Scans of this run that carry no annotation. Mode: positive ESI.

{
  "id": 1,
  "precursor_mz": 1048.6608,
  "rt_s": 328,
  "ions": [[227.1639, 1], [441.2729, 1], [481.2688, 1], [568.3853, 1], [594.3430, 1], [668.4690, 1], [685.4566, 1], [707.4312, 5], [708.4393, 2], [804.4844, 4], [805.4848, 1], [806.4723, 1], [935.5793, 2], [936.5740, 2], [1046.6122, 2], [1048.6583, 100]]
}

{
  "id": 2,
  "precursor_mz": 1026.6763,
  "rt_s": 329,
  "ions": [[86.0705, 7], [199.1662, 6], [201.1071, 4], [227.1609, 27], [228.1624, 7], [229.1021, 5], [314.2222, 6], [326.2341, 8], [328.1782, 9], [342.2190, 71], [343.2226, 11], [360.2085, 5], [437.2929, 5], [441.2672, 50], [442.2683, 13], [455.3068, 100], [456.3094, 27], [459.2756, 10], [554.3515, 12], [568.3937, 70], [569.3964, 20], [572.3635, 10], [667.4636, 37], [668.4720, 14], [669.4614, 4], [685.4530, 63], [686.4534, 26], [687.4558, 6]]
}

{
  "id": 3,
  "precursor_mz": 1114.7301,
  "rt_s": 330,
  "ions": [[86.0692, 7], [199.1642, 8], [206.1247, 7], [227.1624, 20], [326.2335, 13], [328.1760, 13], [356.2348, 58], [357.2390, 18], [416.2332, 8], [434.2453, 7], [441.2651, 64], [442.2722, 15], [451.3145, 8], [469.3236, 100], [470.3247, 20], [533.3117, 12], [554.3510, 9], [582.4100, 84], [583.4112, 33], [646.3983, 9], [681.4805, 51], [682.4900, 19], [741.4783, 11], [742.4803, 7], [759.4868, 69], [760.4901, 28], [761.4997, 8], [1096.7238, 9]]
}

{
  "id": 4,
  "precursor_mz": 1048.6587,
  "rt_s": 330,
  "ions": [[707.4261, 6], [804.4802, 3], [935.5638, 4], [936.5745, 2], [1046.5563, 3], [1048.6620, 100]]
}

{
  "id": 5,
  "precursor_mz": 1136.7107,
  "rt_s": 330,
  "ions": [[781.4728, 4], [818.4958, 6], [1136.7101, 100]]
}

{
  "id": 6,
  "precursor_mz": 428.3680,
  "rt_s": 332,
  "ions": [[95.0585, 7], [309.2687, 100], [310.2722, 20], [311.2767, 8]]
}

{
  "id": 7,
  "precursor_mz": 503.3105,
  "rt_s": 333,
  "ions": [[311.2837, 6], [389.2388, 12], [459.3134, 8], [460.3182, 4], [501.3313, 8], [503.3104, 100]]
}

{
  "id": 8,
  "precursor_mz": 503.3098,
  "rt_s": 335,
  "ions": [[311.2852, 8], [375.1630, 5], [389.2412, 14], [390.2451, 9], [459.3178, 9], [485.3048, 5], [501.3385, 20], [503.3102, 100]]
}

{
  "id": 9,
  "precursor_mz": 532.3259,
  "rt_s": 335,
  "ions": [[70.0380, 9], [84.0537, 10], [102.0678, 8], [155.0596, 9], [167.0059, 7], [169.1146, 10], [183.1303, 7], [311.2849, 100], [312.2873, 22], [408.3388, 9], [529.3433, 26], [532.3260, 19]]
}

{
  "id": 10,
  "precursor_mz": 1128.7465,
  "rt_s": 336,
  "ions": [[86.0687, 8], [206.1225, 8], [227.1607, 21], [326.2350, 8], [328.1775, 16], [342.1955, 6], [370.2519, 63], [371.2565, 16], [416.2331, 8], [434.2435, 10], [441.2655, 64], [442.2693, 12], [483.3386, 100], [484.3434, 31], [515.3078, 8], [533.3160, 15], [554.3539, 12], [596.4269, 76], [597.4292, 33], [598.4298, 7], [646.4056, 10], [695.4974, 48], [696.4991, 18], [741.4789, 9], [759.4886, 70], [760.4914, 27], [923.6092, 7], [1110.7350, 9]]
}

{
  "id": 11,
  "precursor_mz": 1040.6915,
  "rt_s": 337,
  "ions": [[86.0690, 7], [199.1631, 10], [227.1608, 27], [245.1718, 8], [326.2344, 10], [328.1777, 20], [356.2352, 67], [357.2379, 13], [360.2043, 9], [441.2657, 50], [442.2694, 9], [451.3118, 6], [459.2776, 11], [469.3233, 100], [470.3270, 25], [526.3584, 6], [554.3528, 11], [564.3967, 6], [572.3640, 14], [582.4102, 82], [583.4120, 23], [667.4405, 6], [681.4805, 38], [682.4839, 14], [685.4503, 77], [686.4535, 28], [687.4568, 6], [909.5978, 6]]
}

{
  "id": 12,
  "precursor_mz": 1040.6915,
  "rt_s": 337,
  "ions": [[86.0693, 7], [199.1643, 10], [227.1604, 25], [229.1045, 6], [245.1713, 8], [326.2339, 10], [328.1771, 16], [328.2387, 5], [342.1953, 6], [356.2356, 75], [357.2390, 14], [360.2060, 6], [441.2661, 52], [442.2679, 10], [451.3151, 5], [459.2768, 12], [469.3234, 100], [470.3250, 23], [554.3523, 9], [572.3650, 9], [582.4099, 70], [583.4140, 20], [667.4391, 6], [681.4807, 35], [682.4828, 13], [685.4503, 66], [686.4531, 24], [687.4563, 6]]
}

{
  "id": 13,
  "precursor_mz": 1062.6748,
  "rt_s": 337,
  "ions": [[469.3341, 1], [582.4075, 1], [685.4608, 1], [686.4545, 1], [707.4313, 6], [708.4420, 1], [818.4896, 4], [819.4958, 1], [949.5912, 2], [950.5956, 1], [1060.6630, 1], [1062.6738, 100]]
}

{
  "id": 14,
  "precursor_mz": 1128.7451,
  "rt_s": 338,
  "ions": [[86.0690, 9], [199.1657, 10], [206.1231, 8], [227.1613, 14], [326.2355, 10], [328.1770, 13], [370.2518, 57], [371.2522, 9], [416.2332, 9], [434.2441, 9], [441.2650, 55], [442.2682, 14], [483.3393, 100], [484.3420, 26], [533.3150, 11], [554.3495, 8], [596.4255, 82], [597.4287, 30], [646.4022, 8], [695.4965, 39], [696.4963, 19], [697.5001, 7], [741.4783, 9], [742.4721, 8], [759.4904, 65], [760.4880, 25], [761.4947, 7], [1110.7382, 8]]
}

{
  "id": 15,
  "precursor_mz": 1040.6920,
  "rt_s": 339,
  "ions": [[86.0695, 7], [199.1638, 9], [201.1084, 6], [227.1607, 27], [229.1040, 7], [245.1721, 8], [326.2336, 9], [328.1777, 16], [328.2381, 6], [342.1951, 5], [356.2356, 70], [357.2386, 15], [360.2054, 9], [441.2660, 49], [442.2699, 11], [451.3109, 5], [459.2767, 10], [469.3233, 100], [470.3261, 24], [554.3527, 9], [572.3627, 9], [582.4106, 73], [583.4139, 21], [681.4802, 30], [682.4852, 11], [685.4506, 67], [686.4520, 24], [687.4559, 6]]
}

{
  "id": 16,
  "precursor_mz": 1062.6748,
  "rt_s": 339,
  "ions": [[469.3231, 1], [470.3286, 1], [582.4097, 1], [681.4799, 1], [685.4418, 1], [707.4343, 5], [708.4324, 2], [746.5024, 1], [818.4952, 4], [819.4909, 2], [820.4929, 1], [949.5892, 2], [950.5964, 1], [1060.6539, 2], [1062.6729, 100]]
}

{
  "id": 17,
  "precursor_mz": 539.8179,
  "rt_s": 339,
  "ions": [[86.0685, 26], [169.1135, 15], [226.1385, 14], [256.2545, 14], [263.1263, 22], [264.1299, 10], [340.3113, 29], [362.1949, 36], [362.6993, 19], [372.7238, 12], [381.7278, 63], [382.2309, 20], [391.1826, 10], [417.7223, 54], [418.2285, 29], [418.7246, 13], [426.7314, 32], [427.2277, 19], [441.2097, 9], [474.2660, 14], [474.7664, 11], [483.2726, 100], [483.7747, 58], [484.2752, 17], [497.2753, 42], [498.2802, 21], [530.8096, 12], [539.8192, 63]]
}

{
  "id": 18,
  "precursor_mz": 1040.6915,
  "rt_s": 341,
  "ions": [[86.0691, 9], [199.1641, 11], [227.1606, 33], [229.1035, 8], [245.1732, 7], [326.2345, 9], [328.1795, 17], [328.2402, 6], [356.2349, 82], [357.2376, 19], [360.2058, 6], [441.2661, 52], [442.2697, 14], [451.3130, 6], [459.2757, 9], [469.3236, 100], [470.3264, 27], [471.3309, 5], [554.3538, 11], [572.3648, 12], [582.4100, 72], [583.4133, 18], [667.4342, 5], [681.4803, 28], [682.4822, 11], [685.4501, 65], [686.4534, 22], [687.4570, 7]]
}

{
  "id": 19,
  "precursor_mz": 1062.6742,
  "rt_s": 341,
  "ions": [[357.2455, 1], [594.3512, 1], [707.4296, 5], [708.4360, 2], [818.5007, 3], [819.5009, 2], [836.4989, 1], [837.4734, 1], [949.5925, 2], [1058.6489, 1], [1060.6614, 2], [1062.6741, 100]]
}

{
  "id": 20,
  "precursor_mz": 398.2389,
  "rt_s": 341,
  "ions": [[397.2400, 4], [398.2390, 100]]
}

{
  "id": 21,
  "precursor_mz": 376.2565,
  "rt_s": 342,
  "ions": [[86.0323, 14], [117.0470, 22], [118.0488, 4], [119.0624, 60], [129.0488, 4], [131.0643, 22], [143.0657, 9], [145.0802, 100], [146.0843, 10], [157.0817, 10], [159.0968, 46], [160.0984, 5], [185.1136, 12]]
}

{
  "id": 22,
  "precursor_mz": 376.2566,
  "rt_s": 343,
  "ions": [[86.0335, 22], [91.0292, 15], [104.0295, 5], [117.0470, 43], [119.0615, 96], [120.0656, 13], [130.9772, 7], [131.0639, 17], [132.0658, 8], [133.0813, 5], [145.0802, 100], [146.0836, 13], [148.9986, 5], [150.0365, 8], [157.0818, 12], [159.0977, 73], [160.0976, 9], [185.1165, 7], [204.1598, 5], [376.2557, 16]]
}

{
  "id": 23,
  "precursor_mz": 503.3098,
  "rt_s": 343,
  "ions": [[143.0974, 4], [389.2380, 6], [390.2410, 6], [441.3100, 8], [459.3148, 10], [460.3177, 4], [485.3003, 8], [486.2979, 8], [501.3409, 11], [503.3091, 100]]
}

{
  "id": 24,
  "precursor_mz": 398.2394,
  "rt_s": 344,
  "ions": [[397.1817, 7], [398.2387, 100]]
}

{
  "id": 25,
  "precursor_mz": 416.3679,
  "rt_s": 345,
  "ions": [[88.0499, 4], [114.0692, 10], [132.0800, 62], [133.0833, 8], [150.0914, 7], [251.0308, 6], [311.2845, 100], [312.2882, 22], [416.3660, 21]]
}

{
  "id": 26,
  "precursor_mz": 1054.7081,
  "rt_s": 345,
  "ions": [[86.0696, 9], [199.1637, 9], [201.1067, 6], [227.1609, 28], [229.1032, 6], [245.1719, 8], [326.2339, 11], [328.1772, 15], [342.1941, 6], [360.2058, 7], [370.2514, 78], [371.2553, 16], [441.2657, 51], [442.2696, 13], [459.2765, 12], [465.3282, 6], [483.3393, 100], [484.3428, 28], [554.3525, 9], [572.3640, 12], [596.4267, 71], [597.4291, 26], [667.4395, 6], [685.4507, 74], [686.4548, 28], [687.4583, 6], [695.4968, 36], [696.5007, 14]]
}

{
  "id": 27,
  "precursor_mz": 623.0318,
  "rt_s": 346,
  "ions": [[269.9257, 5], [287.9365, 5], [289.9319, 9], [290.9158, 4], [331.9447, 11], [351.9524, 8], [353.9487, 5], [373.9549, 4], [393.9642, 22], [413.9706, 13], [415.9666, 14], [455.9829, 21], [457.9798, 6], [475.9903, 21], [477.9854, 38], [540.0038, 100], [541.0065, 11], [558.0154, 32], [623.0316, 89]]
}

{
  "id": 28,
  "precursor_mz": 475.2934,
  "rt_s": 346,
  "ions": [[251.0341, 100], [252.0358, 16], [307.0992, 93], [308.1021, 15], [363.1638, 57], [364.1683, 17]]
}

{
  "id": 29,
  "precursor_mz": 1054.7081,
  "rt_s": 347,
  "ions": [[86.0698, 9], [199.1638, 10], [201.1073, 6], [227.1614, 25], [229.1033, 5], [245.1729, 8], [326.2350, 10], [328.1769, 17], [360.2058, 6], [370.2520, 71], [371.2565, 14], [441.2662, 50], [442.2691, 11], [459.2773, 12], [465.3283, 5], [483.3392, 100], [484.3433, 28], [554.3530, 9], [572.3629, 11], [596.4269, 67], [597.4290, 24], [598.4318, 5], [667.4395, 6], [685.4506, 65], [686.4537, 23], [687.4556, 7], [695.4958, 34], [696.5001, 13]]
}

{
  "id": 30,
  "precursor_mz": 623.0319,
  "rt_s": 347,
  "ions": [[269.9246, 4], [287.9352, 4], [289.9317, 7], [291.9273, 4], [329.9495, 5], [331.9444, 13], [351.9515, 9], [353.9485, 5], [393.9643, 24], [395.9600, 4], [413.9709, 16], [415.9667, 13], [455.9833, 19], [457.9782, 6], [475.9899, 21], [477.9859, 38], [478.9803, 5], [540.0040, 100], [541.0054, 9], [558.0150, 32], [623.0314, 95]]
}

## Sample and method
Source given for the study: Skin microbe isolates
MS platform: impact HD
This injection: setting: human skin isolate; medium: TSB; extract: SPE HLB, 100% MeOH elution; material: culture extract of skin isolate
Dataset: Human Skin Microbiome Isolates
MassIVE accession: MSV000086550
